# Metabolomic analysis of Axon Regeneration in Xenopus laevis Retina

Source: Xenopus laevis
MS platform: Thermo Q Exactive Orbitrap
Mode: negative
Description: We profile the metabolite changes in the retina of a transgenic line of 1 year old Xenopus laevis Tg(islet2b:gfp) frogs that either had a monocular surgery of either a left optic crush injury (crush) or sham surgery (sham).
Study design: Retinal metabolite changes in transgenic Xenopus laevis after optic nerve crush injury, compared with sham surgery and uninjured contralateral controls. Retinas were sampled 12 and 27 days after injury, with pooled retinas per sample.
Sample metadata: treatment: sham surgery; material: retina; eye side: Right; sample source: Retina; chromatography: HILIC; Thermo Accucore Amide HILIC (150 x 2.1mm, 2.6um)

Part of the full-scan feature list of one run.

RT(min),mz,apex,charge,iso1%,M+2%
4.62,91.0024,6.3e8,-,-,-
4.62,255.8222,1.6e6,-,-,-
4.64,105.0182,8.7e6,-,-,-
4.64,198.8079,9.9e5,-,-,-
4.64,82.9529,5.1e5,-,-,-
4.64,223.8492,2.9e5,-,-,-
4.65,112.9845,1.0e7,-,-,-
4.65,173.0907,5.2e6,-,-,-
4.65,208.0643,5.2e6,1,11,36
4.65,132.8668,4.8e6,-,-,-
4.65,201.8016,3.8e6,-,-,-
4.65,164.8354,2.3e6,-,-,-
4.65,134.8642,2.1e6,-,-,-
4.65,190.9279,1.8e6,-,-,-
4.65,193.8151,1.8e6,-,-,-
4.65,200.1189,1.1e6,-,-,-
4.65,186.1031,1.0e6,-,-,-
4.65,189.9310,9.6e5,-,-,-
4.65,89.0232,9.0e5,-,-,-
4.65,256.0496,5.0e5,-,-,-
4.65,146.9377,4.1e5,-,-,-
4.65,235.9260,3.4e5,-,-,-
4.65,204.9437,3.1e5,-,-,-
4.65,174.9554,3.0e5,-,-,-
4.65,235.0835,2.9e5,-,-,-
4.67,91.0024,6.3e8,-,-,-
4.67,160.8412,7.3e6,-,-,-
4.67,218.0932,6.5e6,-,-,-
4.67,286.0812,1.5e6,1,12,-
4.67,84.0078,6.1e5,-,-,-
4.67,140.9851,2.9e5,-,-,-
4.69,205.8393,3.0e6,-,-,-
4.69,207.8363,3.0e6,-,-,-
4.69,137.0082,1.7e6,-,-,-
4.69,221.8521,9.6e5,-,-,-
4.69,209.8334,8.5e5,-,-,-
4.69,219.8550,8.5e5,-,-,-
4.71,91.0024,5.8e8,-,-,-
4.71,116.9274,6.0e5,-,-,-
4.74,91.0024,6.0e8,-,-,-
4.74,132.8668,3.1e6,-,-,-
4.76,164.8354,2.0e6,-,-,-
4.78,82.9707,3.8e6,-,-,-
4.79,89.0232,1.0e6,-,-,-
4.79,90.9934,8.0e5,-,-,-
4.79,91.0113,5.1e5,-,-,-
4.81,91.0257,3.4e5,-,-,-
4.83,128.9585,4.0e5,-,-,-
4.86,91.0024,5.1e8,1,0,-
4.88,162.8383,1.1e7,1,3,31
4.88,80.9736,8.1e6,-,-,-
4.88,193.8151,1.8e6,-,-,-
4.88,186.1031,1.2e6,-,-,-
4.88,84.0078,4.2e5,-,-,-
4.88,166.8324,3.7e5,-,-,-
4.90,91.0024,5.7e8,-,-,-
4.93,91.0024,5.1e8,-,-,-
4.97,89.0232,1.1e6,-,-,-
4.98,160.8413,1.5e7,-,-,-
4.98,162.8383,1.4e7,-,-,-
4.98,132.8669,6.5e6,-,-,-
4.98,164.8354,4.3e6,-,-,-
4.98,134.8639,4.0e6,-,-,-
4.98,136.8621,1.9e6,-,-,-
4.98,190.9279,1.8e6,1,3,9
4.98,170.8701,1.2e6,-,-,-
4.98,158.8459,1.0e6,-,-,-
4.98,172.8672,7.8e5,-,-,-
4.98,136.8609,6.7e5,-,-,-
4.98,90.9937,6.5e5,-,-,-
4.98,161.8415,4.3e5,-,-,-
4.98,91.0077,3.6e5,-,-,-
4.98,172.0912,3.2e5,-,-,-
4.98,138.8592,3.1e5,-,-,-
4.98,91.0083,3.1e5,-,-,-
4.98,180.8990,3.0e5,-,-,-
5.00,148.0065,3.5e5,-,-,-
5.02,128.9585,1.3e7,1,2,7
5.02,105.0182,5.2e6,-,-,-
5.02,118.9297,1.5e6,-,-,-
5.02,89.0232,1.3e6,-,-,-
5.02,120.9267,5.0e5,-,-,-
5.02,215.0325,3.9e5,-,-,-
5.02,155.8733,3.1e5,-,-,-
5.04,91.0024,3.7e8,1,0,-
5.04,135.0749,4.8e5,-,-,-
5.07,91.0024,4.2e8,1,0,-
5.09,128.9586,1.4e7,-,-,-
5.09,130.9567,9.2e5,-,-,-
5.09,212.9207,4.4e5,-,-,-
5.12,91.0024,2.4e8,-,-,-
5.18,173.0907,3.6e6,-,-,-
5.18,80.9736,2.5e6,-,-,-
5.18,225.0614,1.4e6,1,7,-
5.18,82.9707,8.8e5,-,-,-
5.18,179.0555,7.0e5,1,8,-
5.18,269.0882,4.6e5,1,8,-
5.19,135.0289,3.1e5,-,-,-
5.25,210.0616,9.9e5,-,-,-
5.25,180.8992,8.3e5,-,-,-
5.25,160.8414,6.5e5,-,-,-
5.25,170.8703,6.4e5,-,-,-
5.25,286.0815,6.3e5,-,-,-
5.25,215.0326,5.4e5,1,8,36
5.25,123.9011,4.5e5,-,-,-
5.25,172.8673,4.1e5,-,-,-
5.25,155.8734,3.7e5,-,-,-
5.25,209.0679,3.3e5,-,-,-
5.25,148.0066,3.1e5,-,-,-
5.35,91.0024,6.4e7,-,-,-
5.37,128.9586,1.4e6,-,-,-
5.37,160.8413,9.9e5,-,-,-
5.37,134.8640,9.4e5,-,-,-
5.37,162.8384,9.0e5,-,-,-
5.37,170.8702,3.2e5,-,-,-
5.37,190.9280,3.0e5,-,-,-
5.37,164.8355,2.9e5,-,-,-
5.39,91.0025,3.8e7,-,-,-
5.46,134.8645,1.1e6,-,-,-
5.46,128.9586,6.4e5,-,-,-
5.47,172.0873,1.1e7,1,10,-
5.47,132.8669,3.2e6,-,-,-
5.47,112.9845,3.2e6,-,-,-
5.47,208.0644,2.1e6,1,11,32
5.47,218.0933,1.8e6,1,11,1
5.47,134.8640,1.7e6,-,-,-
5.47,80.9736,1.3e6,-,-,-
5.47,136.8621,8.6e5,-,-,-
5.47,92.0058,7.9e5,-,-,-
5.47,105.0182,7.6e5,1,4,-
5.47,215.0326,5.3e5,1,7,30
5.47,286.0813,5.1e5,1,13,-
5.47,89.0232,4.8e5,-,-,-
5.47,82.9707,4.5e5,-,-,-
5.47,82.9529,3.4e5,-,-,-
5.47,190.9280,3.4e5,-,-,-
5.47,180.8991,3.1e5,-,-,-
5.47,123.9011,3.0e5,-,-,-
5.49,134.8647,5.4e5,-,-,-
5.49,134.8651,3.4e5,-,-,-
5.53,112.9845,2.1e6,-,-,-
5.56,91.0024,1.3e7,1,1,-
5.56,112.9845,3.2e6,-,-,-
5.56,134.8643,2.0e6,-,-,-
5.56,124.0064,9.3e5,1,2,4
5.56,225.0615,5.9e5,1,7,-
5.56,89.0232,3.9e5,-,-,-
5.67,112.9845,2.3e6,-,-,-
5.67,132.8669,1.5e6,-,-,-
5.67,124.0063,6.3e5,-,-,-
5.67,136.8621,3.9e5,-,-,-
5.67,180.9725,3.3e5,1,4,-
5.68,91.0024,2.9e6,1,2,-
5.72,91.0024,2.4e6,1,2,-
5.77,91.0024,2.5e6,-,-,-
5.80,112.9845,1.1e6,-,-,-
5.80,134.8640,3.5e5,-,-,-
5.86,134.8647,2.9e5,-,-,-
5.87,91.0024,1.2e6,-,-,-
5.87,112.9845,8.1e5,-,-,-
6.19,91.0024,8.1e5,1,2,1
6.87,91.0024,4.5e5,1,3,1
6.90,112.9845,3.3e5,-,-,-
7.44,162.8383,3.6e5,1,3,31
7.44,112.9845,3.1e5,-,-,-
7.51,91.0024,5.0e5,-,-,-
9.31,91.0024,4.1e5,1,4,1
9.96,91.0024,2.9e5,-,-,-
9.97,91.0024,5.4e5,-,-,-
10.15,91.0024,4.9e5,-,-,-
11.58,160.8412,3.3e5,-,-,-
11.63,160.8413,5.9e5,-,-,-
11.63,162.8383,5.6e5,-,-,-
11.74,91.0024,9.2e5,-,-,-
11.79,91.0024,1.3e6,1,0,1
11.81,160.8412,1.3e6,1,3,96
11.81,197.8074,4.3e5,1,2,48
11.81,195.8104,3.3e5,-,-,-
11.82,164.8354,3.1e5,1,2,-
11.86,91.0024,9.6e5,-,-,-
11.86,164.8353,3.7e5,-,-,-
12.00,160.8413,7.8e5,1,5,1
12.02,112.9845,3.2e5,1,2,1
12.03,162.8383,1.5e6,1,2,15
12.03,172.0873,6.7e5,1,10,1
12.19,162.8383,4.2e5,-,-,-
12.28,91.0025,7.5e5,-,-,-
12.31,91.0024,7.2e5,-,-,-
12.35,91.0024,9.4e5,1,2,1
12.37,160.8413,1.2e6,1,2,-
12.37,172.0873,5.4e5,1,11,-
12.37,164.8354,3.6e5,1,2,10
12.49,160.8412,6.6e5,1,4,-
12.57,160.8413,1.1e6,-,-,-
12.57,162.8383,1.0e6,1,2,32
12.57,172.0873,3.9e5,1,9,1
12.64,160.8413,5.2e5,-,-,-
12.73,160.8413,5.6e5,1,3,97
12.80,91.0025,1.3e6,-,-,-
12.80,160.8413,1.2e6,1,3,-
